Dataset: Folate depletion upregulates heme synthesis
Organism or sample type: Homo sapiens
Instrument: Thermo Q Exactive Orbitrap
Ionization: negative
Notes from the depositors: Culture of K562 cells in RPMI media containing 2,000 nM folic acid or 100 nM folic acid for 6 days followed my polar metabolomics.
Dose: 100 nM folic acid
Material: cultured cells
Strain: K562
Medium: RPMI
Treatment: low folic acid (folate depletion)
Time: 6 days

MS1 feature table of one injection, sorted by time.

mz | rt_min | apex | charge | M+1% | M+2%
360.093 | 2.22 | 3.1e5 | - | - | -
317.041 | 2.22 | 2.9e5 | - | - | -
254.697 | 2.22 | 2.9e5 | - | - | -
183.030 | 2.22 | 2.9e5 | - | - | -
225.040 | 2.22 | 2.9e5 | - | - | -
141.019 | 2.22 | 2.9e5 | - | - | -
171.103 | 2.22 | 2.8e5 | - | - | -
222.041 | 2.22 | 2.6e5 | - | - | -
404.083 | 2.22 | 2.5e5 | - | - | -
180.030 | 2.22 | 2.0e5 | - | - | -
281.030 | 2.22 | 2.0e5 | - | - | -
302.088 | 2.22 | 1.8e5 | - | - | -
284.077 | 2.22 | 1.8e5 | - | - | -
240.087 | 2.22 | 1.8e5 | - | - | -
325.104 | 2.22 | 1.7e5 | - | - | -
283.057 | 2.22 | 1.6e5 | - | - | -
348.057 | 2.22 | 1.6e5 | - | - | -
367.078 | 2.22 | 1.6e5 | - | - | -
348.093 | 2.22 | 1.5e5 | - | - | -
293.041 | 2.22 | 1.1e5 | - | - | -
241.083 | 2.22 | 1.0e5 | - | - | -
266.066 | 2.22 | 9.8e4 | - | - | -
337.104 | 2.22 | 9.4e4 | - | - | -
331.086 | 2.22 | 9.2e4 | - | - | -
313.104 | 2.22 | 9.0e4 | - | - | -
474.088 | 2.22 | 8.8e4 | - | - | -
440.083 | 2.22 | 8.6e4 | - | - | -
334.104 | 2.22 | 7.8e4 | - | - | -
471.077 | 2.22 | 7.4e4 | - | - | -
360.057 | 2.23 | 7.5e5 | 1 | 14 | -
344.062 | 2.23 | 7.0e5 | 1 | 15 | -
340.104 | 2.23 | 5.9e5 | 1 | 15 | -
331.067 | 2.23 | 4.0e5 | - | - | -
309.072 | 2.23 | 2.8e5 | - | - | -
355.078 | 2.23 | 1.8e5 | - | - | -
237.051 | 2.23 | 1.8e5 | - | - | -
313.067 | 2.23 | 1.3e5 | - | - | -
285.072 | 2.23 | 1.3e5 | - | - | -
378.241 | 2.23 | 1.2e5 | - | - | -
378.044 | 2.25 | 7.6e5 | 1 | 15 | -
272.077 | 2.25 | 7.5e5 | 1 | 9 | -
407.083 | 2.25 | 6.4e5 | 1 | 9 | 12
262.578 | 2.25 | 6.1e5 | - | - | -
300.072 | 2.25 | 5.4e5 | 1 | 13 | -
232.046 | 2.25 | 5.3e5 | - | - | -
415.052 | 2.25 | 4.8e5 | 1 | 15 | -
265.046 | 2.25 | 4.4e5 | - | - | -
124.040 | 2.25 | 4.3e5 | - | - | -
305.051 | 2.25 | 3.9e5 | - | - | -
346.078 | 2.25 | 3.7e5 | - | - | -
290.051 | 2.25 | 3.6e5 | - | - | -
202.036 | 2.25 | 3.6e5 | - | - | -
155.035 | 2.25 | 3.6e5 | - | - | -
373.089 | 2.25 | 3.6e5 | - | - | -
242.030 | 2.25 | 3.5e5 | - | - | -
377.073 | 2.25 | 3.4e5 | - | - | -
376.088 | 2.25 | 3.4e5 | - | - | -
245.129 | 2.25 | 3.1e5 | - | - | -
372.057 | 2.25 | 3.0e5 | 1 | 22 | -
384.093 | 2.25 | 2.9e5 | - | - | -
304.067 | 2.25 | 2.8e5 | - | - | -
185.045 | 2.25 | 2.7e5 | - | - | -
183.041 | 2.25 | 2.6e5 | - | - | -
142.014 | 2.25 | 2.5e5 | - | - | -
343.078 | 2.25 | 2.4e5 | - | - | -
293.078 | 2.25 | 2.3e5 | - | - | -
353.099 | 2.25 | 2.3e5 | - | - | -
354.047 | 2.25 | 2.2e5 | - | - | -
192.030 | 2.25 | 2.2e5 | - | - | -
256.082 | 2.25 | 2.1e5 | - | - | -
181.062 | 2.25 | 2.1e5 | - | - | -
372.094 | 2.25 | 2.0e5 | - | - | -
151.051 | 2.25 | 2.0e5 | - | - | -
223.036 | 2.25 | 1.9e5 | - | - | -
297.073 | 2.25 | 1.8e5 | - | - | -
236.020 | 2.25 | 1.8e5 | - | - | -
430.099 | 2.25 | 1.7e5 | - | - | -
413.084 | 2.25 | 1.7e5 | - | - | -
388.088 | 2.25 | 1.7e5 | - | - | -
369.094 | 2.25 | 1.6e5 | - | - | -
315.083 | 2.25 | 1.5e5 | - | - | -
401.072 | 2.25 | 1.5e5 | - | - | -
397.089 | 2.25 | 1.5e5 | - | - | -
363.083 | 2.25 | 1.5e5 | - | - | -
429.115 | 2.25 | 1.5e5 | - | - | -
357.094 | 2.25 | 1.4e5 | - | - | -
381.094 | 2.25 | 1.4e5 | - | - | -
235.036 | 2.25 | 1.4e5 | - | - | -
277.046 | 2.25 | 1.4e5 | - | - | -
139.040 | 2.25 | 1.4e5 | - | - | -
327.083 | 2.25 | 1.4e5 | - | - | -
334.078 | 2.25 | 1.4e5 | - | - | -
187.097 | 2.25 | 1.4e5 | - | - | -
373.078 | 2.25 | 1.4e5 | - | - | -
403.052 | 2.25 | 1.3e5 | - | - | -
401.084 | 2.25 | 1.3e5 | - | - | -
311.088 | 2.25 | 1.3e5 | - | - | -
225.051 | 2.25 | 1.3e5 | - | - | -
261.061 | 2.25 | 1.3e5 | - | - | -
403.099 | 2.25 | 1.3e5 | - | - | -
246.061 | 2.25 | 1.3e5 | - | - | -
127.040 | 2.25 | 1.2e5 | - | - | -
153.019 | 2.25 | 1.2e5 | - | - | -
353.062 | 2.25 | 1.2e5 | - | - | -
365.073 | 2.25 | 1.1e5 | - | - | -
318.054 | 2.25 | 1.1e5 | - | - | -
238.072 | 2.25 | 1.1e5 | - | - | -
428.131 | 2.25 | 1.0e5 | - | - | -
380.062 | 2.25 | 9.9e4 | - | - | -
385.088 | 2.25 | 9.7e4 | - | - | -
425.084 | 2.25 | 9.6e4 | - | - | -
87.009 | 2.25 | 9.3e4 | - | - | -
343.031 | 2.25 | 9.0e4 | - | - | -
179.046 | 2.25 | 9.0e4 | - | - | -
250.145 | 2.25 | 8.9e4 | - | - | -
383.109 | 2.25 | 8.8e4 | - | - | -
298.093 | 2.25 | 8.4e4 | - | - | -
411.056 | 2.25 | 8.1e4 | - | - | -
368.110 | 2.25 | 7.8e4 | - | - | -
91.177 | 2.25 | 7.6e4 | - | - | -
402.104 | 2.27 | 5.2e5 | - | - | -
234.062 | 2.27 | 4.5e5 | - | - | -
295.046 | 2.27 | 1.6e5 | - | - | -
129.056 | 2.29 | 6.8e5 | - | - | -
213.040 | 2.29 | 4.3e5 | - | - | -
341.099 | 2.29 | 2.2e5 | - | - | -
213.051 | 2.29 | 1.9e5 | - | - | -
445.098 | 2.29 | 1.7e5 | - | - | -
125.024 | 2.29 | 1.5e5 | - | - | -
321.073 | 2.29 | 1.5e5 | - | - | -
138.020 | 2.29 | 1.4e5 | - | - | -
249.051 | 2.29 | 1.3e5 | - | - | -
130.051 | 2.29 | 1.1e5 | - | - | -
443.094 | 2.29 | 1.1e5 | - | - | -
344.120 | 2.29 | 8.6e4 | - | - | -
238.128 | 2.29 | 8.5e4 | - | - | -
300.109 | 2.32 | 4.8e5 | - | - | -
201.118 | 2.32 | 2.7e5 | - | - | -
201.072 | 2.32 | 2.0e5 | - | - | -
201.062 | 2.32 | 1.5e5 | - | - | -
307.126 | 2.32 | 1.4e5 | - | - | -
125.996 | 2.32 | 1.2e5 | - | - | -
264.996 | 2.32 | 1.2e5 | - | - | -
417.114 | 2.32 | 9.9e4 | - | - | -
331.077 | 2.32 | 8.9e4 | - | - | -
512.065 | 2.32 | 8.8e4 | - | - | -
269.041 | 2.32 | 8.0e4 | - | - | -
541.043 | 2.32 | 8.0e4 | - | - | -
307.067 | 2.32 | 7.9e4 | - | - | -
387.104 | 2.32 | 7.4e4 | - | - | -
121.041 | 2.36 | 6.6e5 | - | - | -
108.009 | 2.36 | 4.7e5 | - | - | -
194.009 | 2.36 | 3.7e5 | - | - | -
84.009 | 2.36 | 1.9e5 | - | - | -
303.017 | 2.36 | 1.8e5 | - | - | -
414.067 | 2.36 | 1.4e5 | - | - | -
285.061 | 2.36 | 1.3e5 | - | - | -
301.020 | 2.36 | 1.0e5 | - | - | -
387.057 | 2.36 | 7.9e4 | - | - | -
177.092 | 2.36 | 7.6e4 | - | - | -
242.103 | 2.36 | 7.5e4 | - | - | -
280.082 | 2.36 | 7.4e4 | - | - | -
213.964 | 2.39 | 5.0e5 | - | - | -
143.035 | 2.39 | 3.4e5 | - | - | -
122.025 | 2.39 | 3.0e5 | - | - | -
150.019 | 2.39 | 2.9e5 | - | - | -
130.998 | 2.39 | 2.3e5 | - | - | -
274.028 | 2.39 | 1.4e5 | - | - | -
239.031 | 2.39 | 1.4e5 | - | - | -
218.067 | 2.39 | 1.3e5 | - | - | -
629.062 | 2.39 | 1.3e5 | - | - | -
325.031 | 2.39 | 1.2e5 | - | - | -
116.959 | 2.39 | 1.2e5 | - | - | -
225.051 | 2.39 | 1.0e5 | - | - | -
282.910 | 2.39 | 9.8e4 | - | - | -
155.046 | 2.39 | 8.8e4 | - | - | -
303.050 | 2.39 | 8.2e4 | - | - | -
315.055 | 2.39 | 7.9e4 | - | - | -
511.034 | 2.39 | 7.7e4 | - | - | -
111.009 | 2.43 | 6.7e5 | - | - | -
294.054 | 2.43 | 4.4e5 | - | - | -
217.035 | 2.43 | 3.2e5 | - | - | -
255.062 | 2.43 | 1.6e5 | - | - | -
164.035 | 2.43 | 1.4e5 | - | - | -
201.114 | 2.43 | 1.3e5 | - | - | -
115.040 | 2.43 | 8.8e4 | - | - | -
200.057 | 2.43 | 8.4e4 | - | - | -
282.025 | 2.43 | 8.1e4 | - | - | -
88.004 | 2.43 | 7.6e4 | - | - | -
292.039 | 2.43 | 7.3e4 | - | - | -
105.019 | 2.43 | 7.3e4 | - | - | -
311.052 | 2.45 | 2.0e5 | - | - | -
314.051 | 2.47 | 5.7e5 | - | - | -
172.991 | 2.47 | 4.5e5 | - | - | -
197.057 | 2.47 | 3.3e5 | - | - | -
154.051 | 2.47 | 2.6e5 | - | - | -
299.060 | 2.47 | 2.6e5 | - | - | -
177.527 | 2.47 | 2.1e5 | - | - | -
281.041 | 2.47 | 2.1e5 | - | - | -
390.068 | 2.47 | 1.7e5 | - | - | -
